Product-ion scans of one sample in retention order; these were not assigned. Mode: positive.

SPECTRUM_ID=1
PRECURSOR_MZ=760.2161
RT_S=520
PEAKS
184.0736 15; 281.0521 8; 282.0533 3; 283.0506 5; 341.0208 3
417.0370 3; 429.0888 5; 431.0829 4; 505.1075 7; 760.2172 100

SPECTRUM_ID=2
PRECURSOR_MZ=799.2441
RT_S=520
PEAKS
59.0630 8; 184.0737 8; 217.0183 21; 411.0477 39; 502.9613 1
587.0483 4; 605.0695 10; 605.0844 5; 605.2523 2; 799.2470 100

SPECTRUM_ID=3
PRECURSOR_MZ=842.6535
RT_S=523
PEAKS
116.9680 5; 184.0723 53; 185.0760 6; 195.0360 100; 630.6137 4
784.5849 23; 840.0258 4

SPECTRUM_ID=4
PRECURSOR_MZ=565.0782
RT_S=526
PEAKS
116.9675 1; 195.0363 21; 268.9543 2; 286.9628 1; 295.0031 2
310.9974 7; 329.0092 10; 353.0418 3; 369.8587 1; 371.0539 100

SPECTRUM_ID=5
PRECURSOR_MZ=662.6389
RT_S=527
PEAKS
262.2521 17; 264.2694 16; 278.2856 15; 280.2597 4; 296.2888 3
461.3646 2; 626.6188 3; 626.6316 5; 644.6285 100; 662.6332 64

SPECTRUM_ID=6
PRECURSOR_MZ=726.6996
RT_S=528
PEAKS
59.0631 9; 370.3515 4; 390.2749 4; 453.3506 5; 666.7413 4
667.4863 9; 668.6192 13; 709.3701 3; 709.5374 6; 726.7009 100

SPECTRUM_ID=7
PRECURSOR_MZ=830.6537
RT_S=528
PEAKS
116.9678 5; 184.0739 100; 185.0762 13; 195.0359 83; 618.6042 3
689.6425 5; 772.6118 3; 812.7134 5

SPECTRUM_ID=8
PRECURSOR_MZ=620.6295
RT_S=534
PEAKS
252.2694 1; 266.2825 20; 272.9342 1; 280.2921 1; 284.2950 5
354.3733 6; 525.2222 3; 602.6210 25; 603.5636 2; 620.6323 100

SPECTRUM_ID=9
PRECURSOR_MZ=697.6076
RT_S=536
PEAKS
59.0627 16; 264.2695 7; 265.2698 6; 370.3553 4; 633.6378 12
634.6418 46; 652.6561 28; 679.6267 4; 679.6708 8; 697.6091 100

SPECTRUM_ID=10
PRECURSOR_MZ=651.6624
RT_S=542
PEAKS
252.2681 2; 253.2709 2; 264.2685 25; 265.2719 19; 282.2777 3
283.2808 3; 603.6232 2; 615.6226 10; 632.6295 2; 633.6337 100

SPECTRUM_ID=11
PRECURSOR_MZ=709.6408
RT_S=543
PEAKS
59.0636 100; 60.0652 6; 264.2717 8; 632.6379 8; 633.6304 29
646.6401 8; 651.6469 9; 664.6622 6; 693.3438 7; 707.4402 6

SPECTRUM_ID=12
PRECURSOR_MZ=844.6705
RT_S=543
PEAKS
116.9686 2; 184.0729 9; 185.0789 1; 195.0361 45; 632.6284 2
650.6355 1; 672.6198 1; 786.5970 21; 841.9753 1; 844.6680 100

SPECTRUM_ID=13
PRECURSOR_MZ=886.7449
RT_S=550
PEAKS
573.4846 3; 587.4636 12; 589.4795 37; 591.4968 7; 599.5010 15
601.5186 11; 615.4914 2; 828.6863 2; 869.7233 10; 886.7427 100

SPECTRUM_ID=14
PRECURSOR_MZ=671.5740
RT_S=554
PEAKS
135.1152 7; 147.1165 4; 243.2053 4; 287.2764 5; 303.2313 10
367.3327 10; 369.3498 100; 398.3537 3; 636.6062 10; 671.5717 76

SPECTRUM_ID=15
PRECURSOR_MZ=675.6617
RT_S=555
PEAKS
360.3519 48; 640.6265 100; 658.6388 3; 675.6636 16

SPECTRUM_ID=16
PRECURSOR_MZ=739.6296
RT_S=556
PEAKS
59.0633 8; 80.9475 2; 440.3776 3; 521.4424 9; 522.4492 7
680.5876 9; 680.6265 17; 681.6271 17; 722.6902 2; 739.6363 100

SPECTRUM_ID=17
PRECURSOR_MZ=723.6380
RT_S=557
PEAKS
59.0626 9; 663.4611 2; 706.4886 1; 706.5128 19; 723.6406 100

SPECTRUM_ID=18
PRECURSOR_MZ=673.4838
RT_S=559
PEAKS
358.3375 20; 638.6127 100; 640.6176 2; 656.6486 6

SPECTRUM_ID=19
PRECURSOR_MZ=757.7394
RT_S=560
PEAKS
100.1133 28; 184.0748 3; 337.2386 5; 338.2407 1; 355.2452 1
397.2937 1; 696.5627 1; 697.5879 15; 715.6071 1; 757.7407 100

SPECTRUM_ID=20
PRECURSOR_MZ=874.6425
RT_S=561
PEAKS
184.0734 1; 195.0365 1; 217.0177 40; 575.4669 1; 680.6186 89
874.6470 100

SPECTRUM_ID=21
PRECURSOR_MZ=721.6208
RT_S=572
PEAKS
59.0636 7; 184.0747 2; 370.3456 1; 580.5228 8; 721.6174 100

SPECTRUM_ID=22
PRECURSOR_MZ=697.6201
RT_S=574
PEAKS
59.0641 12; 59.0767 2; 382.3477 1; 399.3611 3; 697.6186 100

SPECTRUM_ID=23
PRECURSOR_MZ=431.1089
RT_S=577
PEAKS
116.9672 12; 134.9839 1; 195.0369 52; 237.0834 100; 431.1093 13

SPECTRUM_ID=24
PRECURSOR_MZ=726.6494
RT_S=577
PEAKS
59.0648 12; 453.3865 52; 467.4053 100; 467.4309 14; 481.4153 90
495.4445 67; 509.4399 45; 537.4726 15; 537.4971 20; 691.6571 11

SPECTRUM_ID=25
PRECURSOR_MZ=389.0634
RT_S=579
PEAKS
116.9685 26; 134.9795 4; 152.9911 3; 195.0359 100; 329.0088 2
371.0536 24; 389.0654 7

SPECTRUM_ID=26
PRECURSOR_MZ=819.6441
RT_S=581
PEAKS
520.4461 4; 521.4410 7; 522.4532 5; 522.5152 4; 601.5068 4
602.5107 4; 761.5738 4; 802.6780 4; 802.7629 17; 819.6357 100

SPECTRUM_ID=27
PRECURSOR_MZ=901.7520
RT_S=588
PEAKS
59.0636 4; 184.0797 1; 596.7557 2; 597.8043 2; 612.8721 3
613.8770 2; 884.6967 5; 897.6801 14; 897.7022 1; 901.7504 100

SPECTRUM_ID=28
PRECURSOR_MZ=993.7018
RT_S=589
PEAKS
195.0353 100; 312.2516 13; 646.4774 8; 647.5041 50; 648.4999 75
672.5040 22; 696.4972 9; 799.6302 19; 976.7256 13; 976.7551 12

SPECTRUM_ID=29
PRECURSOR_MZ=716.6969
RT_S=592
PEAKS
59.0635 14; 369.3561 24; 385.0071 7; 716.7001 100

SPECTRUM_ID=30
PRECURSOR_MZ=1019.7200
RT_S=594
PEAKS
116.9701 5; 134.9818 2; 195.0355 83; 674.5192 8; 697.5225 2
698.5293 3; 824.6868 3; 825.6758 3; 825.6930 7; 1019.7225 100

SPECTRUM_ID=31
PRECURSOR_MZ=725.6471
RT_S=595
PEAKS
59.0645 9; 195.0331 1; 542.4964 10; 725.6476 100

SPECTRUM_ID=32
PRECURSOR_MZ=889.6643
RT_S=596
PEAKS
575.5016 2; 576.5066 3; 601.5121 6; 601.5395 1; 602.5195 16
604.5411 2; 872.7305 2; 873.6922 3; 873.7278 1; 889.6629 100

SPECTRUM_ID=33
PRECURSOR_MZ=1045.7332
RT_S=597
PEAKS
116.9677 7; 134.9812 1; 195.0361 88; 623.5139 1; 647.5049 4
818.7068 1; 850.6990 2; 851.6686 3; 900.7523 3; 1045.7377 100

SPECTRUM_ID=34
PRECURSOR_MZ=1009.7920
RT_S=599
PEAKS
59.0636 5; 184.0720 4; 815.7047 17; 823.6885 5; 851.6813 5
924.6903 11; 949.6455 6; 949.6977 13; 951.7303 4; 1009.7901 100

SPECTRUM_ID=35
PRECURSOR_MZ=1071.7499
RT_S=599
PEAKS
116.9664 5; 134.9777 1; 195.0363 90; 844.7184 3; 849.6993 2
1071.7522 100

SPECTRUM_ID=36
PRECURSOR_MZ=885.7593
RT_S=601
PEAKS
59.0638 10; 868.7207 1; 882.9114 1; 885.7569 100

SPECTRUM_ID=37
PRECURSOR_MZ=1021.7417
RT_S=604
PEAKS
116.9662 5; 195.0362 100; 599.4959 12; 601.5182 6; 621.4921 3
623.5023 9; 625.5187 3; 676.5237 3; 700.5283 3; 1021.7317 93

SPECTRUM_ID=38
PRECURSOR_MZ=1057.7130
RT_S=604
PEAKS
116.9687 4; 195.0360 96; 863.6839 2; 875.7003 7; 875.7455 3
899.7090 9; 986.7599 3; 1004.6558 5; 1040.8472 2; 1057.7113 100

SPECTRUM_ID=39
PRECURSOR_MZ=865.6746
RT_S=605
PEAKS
197.0803 2; 550.4883 2; 575.4958 1; 576.5083 2; 577.5150 8
578.5212 16; 604.5501 1; 606.5373 1; 807.5726 1; 865.6707 100

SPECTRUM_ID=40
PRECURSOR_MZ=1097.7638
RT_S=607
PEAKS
116.9665 5; 134.9800 2; 195.0356 84; 870.7496 1; 871.7471 3
875.6879 1; 901.7062 2; 902.7174 10; 903.7245 40; 1097.7626 100

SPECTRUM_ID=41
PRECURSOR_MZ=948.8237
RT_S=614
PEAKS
599.4994 42; 601.5128 57; 602.5170 20; 603.5223 17; 625.5123 19
626.5198 30; 627.5209 36; 649.5110 57; 651.5297 100; 931.7641 97

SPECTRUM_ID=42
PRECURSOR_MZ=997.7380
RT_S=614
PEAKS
143.1170 9; 195.0369 100; 649.5190 10; 650.5135 16; 651.5276 12
652.5423 26; 877.7222 17; 937.7478 11; 955.7283 20; 997.7453 37

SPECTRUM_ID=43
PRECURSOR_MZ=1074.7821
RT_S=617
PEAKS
193.0202 8; 195.0365 100; 196.0435 12; 878.7182 18; 879.7285 26
880.7180 48; 880.7476 28; 904.7797 6; 1027.8406 7; 1057.8125 6

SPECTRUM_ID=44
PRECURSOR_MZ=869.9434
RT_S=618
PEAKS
570.5620 44; 572.5642 87; 572.5814 92; 587.6005 32; 600.4980 45
811.5972 100; 811.6629 83; 834.7278 99; 852.7385 31; 852.8251 38

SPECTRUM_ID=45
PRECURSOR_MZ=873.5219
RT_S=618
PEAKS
573.4863 27; 574.4899 34; 575.5015 100; 576.5046 99; 577.5167 24
578.5209 30; 599.5019 65; 600.5054 80; 602.5197 26; 856.7440 47

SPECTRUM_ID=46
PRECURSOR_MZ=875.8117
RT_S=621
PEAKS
575.4952 41; 576.5038 71; 577.5099 100; 578.5137 86; 579.5234 30
580.5283 21; 600.5044 31; 601.5101 67; 602.5131 68; 858.7482 70

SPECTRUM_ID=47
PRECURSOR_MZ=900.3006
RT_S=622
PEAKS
576.5031 10; 599.5013 34; 600.5046 77; 601.5161 47; 602.5201 100
603.5308 18; 604.5356 30; 626.5198 9; 882.7582 44; 900.3087 9

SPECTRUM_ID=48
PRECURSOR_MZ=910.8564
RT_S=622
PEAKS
262.2517 11; 563.4996 12; 589.5167 66; 611.5021 11; 612.6060 18
613.5184 18; 623.5015 17; 630.6149 26; 892.8413 100; 893.7545 29

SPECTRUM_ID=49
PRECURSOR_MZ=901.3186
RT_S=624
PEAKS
577.5156 42; 578.5206 98; 579.5237 100; 600.5042 59; 601.5103 92
602.5173 59; 603.5251 75; 627.5225 37; 883.7601 70; 901.3159 49

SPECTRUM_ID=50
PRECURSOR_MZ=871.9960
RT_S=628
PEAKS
572.4651 17; 572.5722 100; 574.4951 18; 574.5923 63; 575.5032 25
576.4927 23; 600.4943 30; 853.7092 16; 854.7123 26; 854.8309 52

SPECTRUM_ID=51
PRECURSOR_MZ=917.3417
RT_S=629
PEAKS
610.9005 2; 611.8782 16; 612.8827 100; 613.8903 74; 614.8931 9
914.3951 2; 917.3403 90

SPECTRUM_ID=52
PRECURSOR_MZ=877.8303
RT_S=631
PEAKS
575.5003 11; 576.5057 46; 577.5096 85; 578.5165 100; 579.5236 67
580.5278 54; 602.5206 38; 603.5249 78; 604.5274 72; 860.7664 23

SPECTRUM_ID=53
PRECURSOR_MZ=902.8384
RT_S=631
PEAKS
599.5002 5; 600.5055 15; 601.5147 45; 602.5212 85; 603.5256 100
604.5371 63; 605.5397 67; 629.5398 7; 867.7675 5; 885.7784 38

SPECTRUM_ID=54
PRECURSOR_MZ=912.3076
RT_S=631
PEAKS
602.5251 3; 603.5297 4; 607.8516 18; 608.8597 22; 609.8636 19
610.8724 13; 611.8780 10; 612.8849 6; 613.8857 3; 912.3136 100

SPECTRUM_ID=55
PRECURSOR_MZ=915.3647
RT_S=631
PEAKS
609.8650 7; 610.8718 95; 611.8783 100; 612.8837 59; 613.8873 21
614.8918 3; 896.8724 2

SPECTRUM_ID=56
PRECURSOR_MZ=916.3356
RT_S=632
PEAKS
59.0634 1; 610.8703 6; 611.8782 60; 612.8848 54; 613.8906 20
614.8948 2; 913.4030 1; 916.3364 100

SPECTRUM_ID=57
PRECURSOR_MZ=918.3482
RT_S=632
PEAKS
611.8900 2; 612.8844 17; 613.8897 100; 614.8956 16; 615.8964 1
915.4087 1; 918.3489 84

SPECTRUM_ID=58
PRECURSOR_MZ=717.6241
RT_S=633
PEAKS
161.1341 3; 162.1312 3; 176.1526 3; 288.2771 3; 369.3515 30
370.3556 95; 371.3582 96; 372.3640 32; 700.5994 8; 717.6221 100

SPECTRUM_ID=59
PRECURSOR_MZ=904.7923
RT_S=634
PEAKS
59.0631 10; 579.5200 9; 601.5112 16; 602.5163 38; 603.5248 76
604.5266 100; 605.5327 98; 606.5443 59; 607.5453 38; 887.7814 42

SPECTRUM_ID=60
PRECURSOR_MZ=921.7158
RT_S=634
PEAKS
613.8902 2; 614.8892 6; 615.8945 10; 616.8974 10; 617.9128 1
921.7278 100

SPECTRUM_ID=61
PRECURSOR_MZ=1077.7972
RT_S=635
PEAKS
116.9682 5; 184.0735 3; 195.0356 90; 883.7538 1; 1077.7998 100

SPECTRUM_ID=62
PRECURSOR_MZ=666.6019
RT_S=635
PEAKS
161.1317 4; 203.1815 3; 260.2456 3; 367.3410 5; 368.3397 7
369.3521 49; 370.3552 100; 371.3584 71; 649.5761 4; 666.6099 43

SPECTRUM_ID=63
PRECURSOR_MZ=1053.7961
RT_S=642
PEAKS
116.9676 5; 134.9771 2; 184.0723 4; 195.0366 89; 769.6445 2
797.6776 1; 1002.7996 3; 1053.8009 100

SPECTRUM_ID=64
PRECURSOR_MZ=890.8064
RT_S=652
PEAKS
577.5162 10; 579.5293 2; 589.5180 4; 591.5316 41; 593.5474 2
603.5314 19; 605.5455 4; 617.5475 9; 873.7889 1; 890.8126 100

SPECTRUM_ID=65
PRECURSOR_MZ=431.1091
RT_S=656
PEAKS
116.9681 16; 134.9797 4; 152.9857 1; 195.0365 63; 237.0826 100
238.1213 1; 431.1111 9

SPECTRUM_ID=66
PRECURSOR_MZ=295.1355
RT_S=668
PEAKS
59.0640 2; 88.9375 1; 114.9524 1; 116.9687 41; 134.9784 6
152.9892 2; 195.0359 88; 237.0842 100; 295.1370 4

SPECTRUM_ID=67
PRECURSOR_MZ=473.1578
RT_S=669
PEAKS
59.0631 7; 116.9683 19; 134.9787 5; 152.9895 2; 195.0364 97
201.0389 1; 237.0840 100; 279.0924 29; 279.1392 1; 412.9548 2

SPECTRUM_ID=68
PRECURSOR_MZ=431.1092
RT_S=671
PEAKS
116.9684 14; 134.9792 4; 152.9898 1; 195.0355 69; 237.0840 100
431.1144 11

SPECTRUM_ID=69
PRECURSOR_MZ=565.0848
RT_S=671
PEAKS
116.9684 2; 195.0358 24; 268.9511 2; 310.9992 7; 329.0063 14
353.0392 1; 353.0551 1; 371.0537 100; 565.0781 12

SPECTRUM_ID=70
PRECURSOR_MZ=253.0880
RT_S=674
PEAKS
59.0635 42; 88.9371 3; 114.9528 2; 116.9684 67; 134.9785 6
152.9886 3; 193.0011 1; 195.0360 100; 253.0891 12

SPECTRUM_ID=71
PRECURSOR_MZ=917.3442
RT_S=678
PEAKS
611.8827 5; 612.8829 53; 613.8915 31; 614.8954 3; 617.5839 3
619.6019 7; 643.6086 1; 645.6193 2; 671.6271 2; 917.3470 100

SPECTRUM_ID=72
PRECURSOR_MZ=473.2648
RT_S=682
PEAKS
59.0636 13; 116.9683 15; 134.9763 4; 152.9907 1; 195.0355 70
219.0677 1; 237.0829 100; 279.0908 19; 388.2070 2; 473.2625 55

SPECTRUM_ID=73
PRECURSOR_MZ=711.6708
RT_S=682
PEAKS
59.0627 44; 195.0332 12; 217.0177 6; 237.0838 9; 259.0729 6
411.0473 18; 640.4151 15; 676.4341 12; 694.4512 8; 711.6627 100

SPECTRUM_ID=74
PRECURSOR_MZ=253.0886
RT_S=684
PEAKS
59.0635 42; 88.9378 2; 114.9522 2; 116.9687 64; 134.9784 5
152.9900 2; 195.0365 100; 253.0899 12

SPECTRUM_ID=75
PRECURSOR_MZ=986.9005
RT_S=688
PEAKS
263.2361 1; 573.4862 1; 601.5161 18; 603.5267 1; 687.6265 22
689.6406 18; 713.6381 1; 715.6433 1; 969.8705 1; 986.9031 100

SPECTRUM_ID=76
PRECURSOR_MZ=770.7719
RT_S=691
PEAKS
184.0727 9; 279.2329 5; 298.2739 5; 447.4955 10; 473.5060 10
475.5263 4; 569.5986 4; 641.6121 4; 753.7459 73; 770.7724 100

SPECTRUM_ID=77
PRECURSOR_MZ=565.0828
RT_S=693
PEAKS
116.9674 3; 195.0355 24; 268.9496 2; 294.9989 1; 310.9964 5
329.0055 12; 353.0423 4; 371.0535 100; 565.0809 11

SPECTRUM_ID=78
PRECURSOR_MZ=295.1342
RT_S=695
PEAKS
59.0627 1; 114.9523 1; 116.9683 44; 134.9791 5; 152.9897 2
195.0360 84; 196.0393 2; 237.0830 100; 295.1358 5

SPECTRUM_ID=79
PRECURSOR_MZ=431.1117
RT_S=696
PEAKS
116.9683 14; 134.9788 3; 152.9891 1; 195.0362 61; 237.0832 100
431.1123 10

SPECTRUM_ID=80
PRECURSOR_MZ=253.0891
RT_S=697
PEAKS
59.0637 40; 88.9373 2; 114.9529 2; 116.9685 57; 134.9795 5
152.9899 2; 195.0373 100; 253.0929 8

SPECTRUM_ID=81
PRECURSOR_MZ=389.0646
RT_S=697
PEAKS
116.9682 25; 134.9789 4; 152.9896 2; 195.0360 100; 329.0088 1
371.0536 22; 389.0638 7

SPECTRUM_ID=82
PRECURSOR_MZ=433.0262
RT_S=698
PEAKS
119.0864 18; 195.0387 56; 196.0385 13; 197.0445 11; 217.0170 37
237.0794 16; 238.0905 12; 238.9978 100; 239.0890 61; 416.2116 43

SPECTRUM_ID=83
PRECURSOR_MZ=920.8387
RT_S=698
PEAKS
109.1057 6; 369.3433 15; 369.3666 10; 535.4550 6; 575.4838 4
623.5737 99; 647.5644 13; 652.6064 6; 903.8447 5; 920.8401 100

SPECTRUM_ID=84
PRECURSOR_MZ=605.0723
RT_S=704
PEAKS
217.0178 100; 393.0283 2; 411.0455 94; 605.0724 12

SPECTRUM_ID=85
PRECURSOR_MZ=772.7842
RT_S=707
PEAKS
97.1024 3; 184.0731 7; 279.2308 6; 298.2744 3; 475.5219 49
492.5512 6; 571.6229 4; 643.6400 5; 755.7591 94; 772.7862 100

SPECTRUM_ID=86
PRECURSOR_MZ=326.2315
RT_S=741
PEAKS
59.0515 11; 117.0931 10; 233.1870 14; 240.1561 8; 251.2030 14
265.9869 9; 308.2195 10; 308.2380 7; 309.2277 78; 326.2334 100

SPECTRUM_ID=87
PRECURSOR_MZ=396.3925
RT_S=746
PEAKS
59.0632 78; 101.0607 25; 149.0235 100; 249.0748 12; 261.1453 11
343.2291 8; 379.2147 47; 379.2469 18; 379.2696 8; 396.3929 33

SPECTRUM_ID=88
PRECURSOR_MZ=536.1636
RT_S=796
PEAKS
147.0662 4; 147.0756 4; 195.0385 14; 223.0634 3; 281.0499 71
299.0618 14; 415.0413 14; 503.1029 31; 519.1393 23; 536.1639 100

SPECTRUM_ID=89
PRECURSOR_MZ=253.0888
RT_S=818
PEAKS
59.0635 40; 88.9377 2; 114.9533 2; 116.9684 66; 134.9787 5
152.9889 3; 195.0364 100; 253.0896 12

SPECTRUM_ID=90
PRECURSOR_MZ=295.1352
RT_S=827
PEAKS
59.0642 1; 114.9524 1; 116.9683 42; 134.9782 6; 152.9881 3
195.0360 80; 196.0374 2; 237.0830 100; 295.1382 5

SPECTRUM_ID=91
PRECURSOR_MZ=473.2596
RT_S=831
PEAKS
59.0631 17; 116.9694 21; 134.9785 3; 195.0361 94; 195.0609 1
237.0835 100; 279.0939 25; 412.9559 4; 473.2650 90

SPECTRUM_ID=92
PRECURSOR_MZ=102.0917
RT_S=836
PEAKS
60.0472 92; 60.0854 2; 61.0671 4; 84.0832 3; 102.0921 100

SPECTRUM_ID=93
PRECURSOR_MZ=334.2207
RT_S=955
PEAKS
148.8878 10; 187.1488 21; 205.1585 21; 223.1679 29; 232.9828 16
274.9670 11; 280.1956 16; 298.2042 100; 299.2030 15; 316.2128 63

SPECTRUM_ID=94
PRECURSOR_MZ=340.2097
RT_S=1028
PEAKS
59.0629 1; 217.0242 7; 239.0006 17; 279.8998 4; 299.0259 3
304.2086 4; 305.2478 5; 340.2117 100

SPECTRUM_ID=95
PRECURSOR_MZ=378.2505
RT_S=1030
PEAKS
95.0867 13; 249.1833 41; 279.0916 97; 306.2005 34; 324.2169 60
343.2265 16; 360.2378 28; 361.1947 12; 361.2291 18; 378.2547 100

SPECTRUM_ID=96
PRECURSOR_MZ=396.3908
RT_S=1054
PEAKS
59.0633 86; 101.0605 32; 149.0234 100; 249.0762 15; 261.1490 8
378.1909 7; 379.2095 58; 379.2565 9; 379.2867 11; 396.3913 35

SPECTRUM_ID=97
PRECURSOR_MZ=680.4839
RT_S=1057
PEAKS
439.2026 3; 495.2662 18; 495.2961 2; 551.3257 19; 607.3890 33
663.4503 100

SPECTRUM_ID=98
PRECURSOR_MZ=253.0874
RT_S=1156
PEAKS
59.0631 30; 88.9390 3; 116.9687 57; 134.9787 6; 152.9915 3
195.0363 100; 223.1220 2; 234.8971 2; 235.1660 2; 253.0878 11

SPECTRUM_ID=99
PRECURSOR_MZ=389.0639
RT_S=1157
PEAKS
116.9684 31; 134.9799 4; 152.9895 2; 195.0362 100; 329.0205 2
371.0518 23; 389.0647 10

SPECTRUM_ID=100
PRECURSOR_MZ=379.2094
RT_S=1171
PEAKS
149.0239 25; 172.9449 16; 195.0343 10; 214.9545 100; 232.9644 11
256.9656 27; 258.9527 30; 276.9759 24; 326.2320 20; 362.2565 24

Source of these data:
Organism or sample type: Homo sapiens
Run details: material: serum; method: positive mode; time: 3 months; clinical group: no significant arthralgia, stayed on therapy; treatment: aromatase inhibitor therapy
Project: Metabolomics Workbench ST000695 - GNPS - Pilot metabolomics study of aromatase inhibitor associated arthralgias
